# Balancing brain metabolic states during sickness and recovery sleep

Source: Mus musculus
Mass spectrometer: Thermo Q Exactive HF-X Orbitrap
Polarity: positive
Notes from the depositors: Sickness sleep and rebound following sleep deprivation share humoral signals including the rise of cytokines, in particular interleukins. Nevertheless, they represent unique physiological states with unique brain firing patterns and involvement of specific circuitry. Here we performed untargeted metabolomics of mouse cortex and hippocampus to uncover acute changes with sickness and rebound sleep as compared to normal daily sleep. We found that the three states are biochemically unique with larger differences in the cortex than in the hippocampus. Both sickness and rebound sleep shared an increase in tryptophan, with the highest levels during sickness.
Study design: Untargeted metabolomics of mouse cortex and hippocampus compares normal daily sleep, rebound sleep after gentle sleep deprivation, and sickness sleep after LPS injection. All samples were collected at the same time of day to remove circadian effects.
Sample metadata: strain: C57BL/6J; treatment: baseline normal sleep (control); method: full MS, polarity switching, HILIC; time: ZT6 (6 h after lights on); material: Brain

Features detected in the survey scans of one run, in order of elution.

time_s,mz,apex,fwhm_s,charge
970,342.847,1.6e5,8,-
970,698.746,1.5e5,7,-
970,562.801,1.4e5,6,-
970,540.822,1.3e5,6,-
971,594.844,2.0e6,10,1
971,144.927,8.9e5,12,-
971,792.790,6.9e5,8,-
971,176.967,4.7e5,16,-
971,478.818,4.2e5,8,-
971,676.764,2.0e5,9,-
971,500.800,1.5e5,9,-
971,680.765,1.2e5,7,-
972,280.873,5.6e5,9,-
972,654.782,3.1e5,9,-
972,438.855,1.8e5,11,-
972,78.956,1.8e5,17,-
972,968.755,1.5e5,9,-
972,277.095,1.4e5,11,-
972,852.728,1.4e5,6,-
972,257.948,1.3e5,30,-
973,132.102,2.5e6,36,-
973,258.891,9.2e5,11,-
973,748.827,8.2e5,18,-
973,770.808,8.0e5,9,-
973,456.836,6.2e5,9,-
973,632.800,5.9e5,10,-
973,296.847,1.3e5,7,-
973,420.857,1.2e5,17,-
973,228.196,1.1e5,27,-
975,572.863,2.5e6,12,1
975,434.855,1.1e6,12,-
975,808.765,3.0e5,8,-
975,924.791,2.9e5,36,-
975,946.772,2.8e5,9,-
975,596.808,1.7e5,10,-
975,830.746,1.6e5,11,-
975,79.990,1.5e5,14,-
975,794.752,1.3e5,5,-
975,129.102,1.2e5,25,-
976,135.102,3.0e6,7,-
976,122.081,2.8e6,9,-
976,610.818,7.2e5,12,-
976,648.774,1.8e5,10,-
976,276.930,1.6e5,48,-
976,238.907,1.5e5,9,-
977,171.113,2.6e6,32,-
977,786.782,4.3e5,11,-
977,160.901,1.7e5,12,-
977,72.081,1.1e5,41,-
978,236.909,2.3e6,14,-
978,588.836,1.3e6,15,-
978,472.811,2.2e5,12,-
978,193.993,1.9e5,8,-
978,802.756,1.8e5,10,-
978,375.920,1.8e5,62,-
978,962.746,1.3e5,10,-
978,612.782,1.2e5,18,-
978,95.997,1.2e5,33,-
978,142.086,1.1e5,61,-
979,412.873,2.0e6,15,-
979,250.051,5.5e5,20,-
979,450.828,4.3e5,10,-
979,626.792,3.2e5,11,-
979,274.865,2.9e5,9,-
979,414.871,1.3e5,15,-
980,252.883,7.4e5,10,-
980,604.810,3.3e5,10,-
980,780.774,1.5e5,11,-
981,390.891,1.8e6,15,-
981,124.087,1.2e6,34,1
981,764.800,5.8e5,15,-
981,428.847,4.9e5,11,-
981,392.889,1.7e5,17,-
981,85.051,1.2e5,26,-
982,122.081,2.5e6,7,-
982,124.097,2.2e6,16,-
982,940.764,2.5e5,14,-
982,212.105,1.1e5,7,-
984,176.966,6.0e5,17,-
984,212.090,5.3e5,9,-
985,566.854,8.9e5,14,-
985,742.818,6.6e5,14,-
985,410.041,1.2e5,33,-
986,119.085,3.8e5,109,-
986,229.143,1.7e5,136,-
986,590.800,1.6e5,15,-
986,918.782,1.2e5,15,-
987,204.159,1.3e5,158,-
987,95.997,1.3e5,14,-
988,132.102,2.2e6,7,-
988,194.021,1.9e5,59,-
989,122.081,2.8e6,9,-
989,147.113,1.1e5,36,-
992,86.060,1.1e6,18,-
992,95.997,1.8e5,12,-
992,176.957,1.3e5,41,-
993,726.845,1.3e6,69,-
993,224.100,1.7e5,159,-
993,352.918,1.3e5,37,-
993,552.885,1.2e5,83,-
994,376.921,1.5e5,64,-
994,137.025,1.4e5,20,-
994,227.200,1.2e5,55,-
995,902.809,5.4e5,65,-
995,750.788,2.9e5,44,-
996,176.974,1.1e6,16,-
996,176.980,1.6e5,21,-
996,257.933,1.3e5,24,-
997,176.976,7.1e5,5,-
997,572.850,1.2e5,56,-
998,193.992,2.9e5,7,-
998,99.055,1.2e5,116,-
999,176.967,8.6e5,25,-
999,212.089,4.7e5,24,-
999,352.922,3.6e5,27,-
1001,194.001,5.2e5,6,-
1001,352.945,2.9e5,29,-
1002,136.062,1.8e5,199,-
1003,176.990,5.4e5,37,-
1003,574.826,4.1e5,85,-
1006,187.133,1.3e5,26,-
1006,596.851,1.2e5,33,-
1006,165.091,1.2e5,52,-
1007,158.961,2.6e6,26,-
1007,195.123,2.8e5,199,-
1007,926.753,1.7e5,42,-
1007,95.997,1.6e5,11,-
1007,392.287,1.2e5,58,-
1008,122.081,3.2e6,10,-
1008,171.113,2.9e6,79,-
1008,132.102,2.7e6,27,-
1008,199.987,1.6e6,169,-
1008,98.984,1.4e6,41,-
1008,124.087,1.1e6,6,-
1008,212.103,2.1e5,30,-
1008,97.005,1.2e5,79,-
1010,135.102,2.8e6,11,-
1010,352.947,3.1e5,41,-
1011,176.967,7.3e5,9,-
1011,212.089,4.6e5,36,-
1011,193.993,2.9e5,26,-
1012,352.923,3.6e5,34,-
1012,239.106,1.9e5,131,-
1012,558.866,1.2e5,74,-
1012,181.159,1.1e5,121,-
1013,176.967,7.0e5,15,-
1013,212.089,4.7e5,33,-
1013,210.079,1.6e5,141,-
1013,195.977,1.3e5,95,-
1015,178.975,1.1e6,174,-
1016,122.081,2.9e6,6,-
1016,124.087,1.0e6,52,-
1016,81.070,2.1e5,106,-
1016,176.984,1.4e5,17,-
1017,177.127,1.2e5,19,-
1019,176.952,6.1e5,23,-
1020,98.984,1.2e6,19,-
1020,85.051,1.1e5,53,-
1021,135.101,3.1e6,7,-
1021,880.826,9.2e5,151,-
1021,176.990,5.9e5,23,-
1021,446.119,3.4e5,443,-
1021,551.884,1.7e5,19,-
1021,216.167,1.2e5,39,-
1021,151.075,1.1e5,15,-
1022,124.097,2.4e6,43,-
1022,125.096,3.9e5,176,-
1022,217.082,2.0e5,41,-
1023,158.961,2.8e6,18,-
1023,143.107,1.4e6,316,-
1023,157.122,6.0e5,382,-
1023,217.180,2.8e5,195,-
1023,396.887,1.4e5,27,-
1023,430.088,1.2e5,157,-
1023,173.117,1.1e5,177,-
1024,88.233,3.5e5,159,-
1024,194.005,1.3e5,7,-
1025,352.947,3.5e5,27,-
1025,415.931,2.1e5,126,-
1026,104.107,3.1e5,6,-
1026,213.101,1.1e5,14,-
1028,128.071,1.3e5,15,-
1029,176.967,7.4e5,25,-
1029,352.922,4.0e5,32,-
1029,212.120,3.3e5,56,-
1029,334.924,2.2e5,61,-
1030,152.128,1.9e6,79,-
1030,100.039,1.1e5,55,-
1031,122.081,2.5e6,10,-
1031,132.102,2.2e6,18,-
1032,95.997,1.6e5,27,-
1032,414.862,1.5e5,52,-
1034,704.862,2.6e6,156,-
1034,377.947,1.9e5,139,-
1035,352.952,1.9e5,8,-
1035,194.005,1.5e5,23,-
1035,200.172,1.3e5,20,-
1035,721.889,1.2e5,126,-
1037,135.101,3.2e6,15,-
1037,150.112,1.1e5,96,-
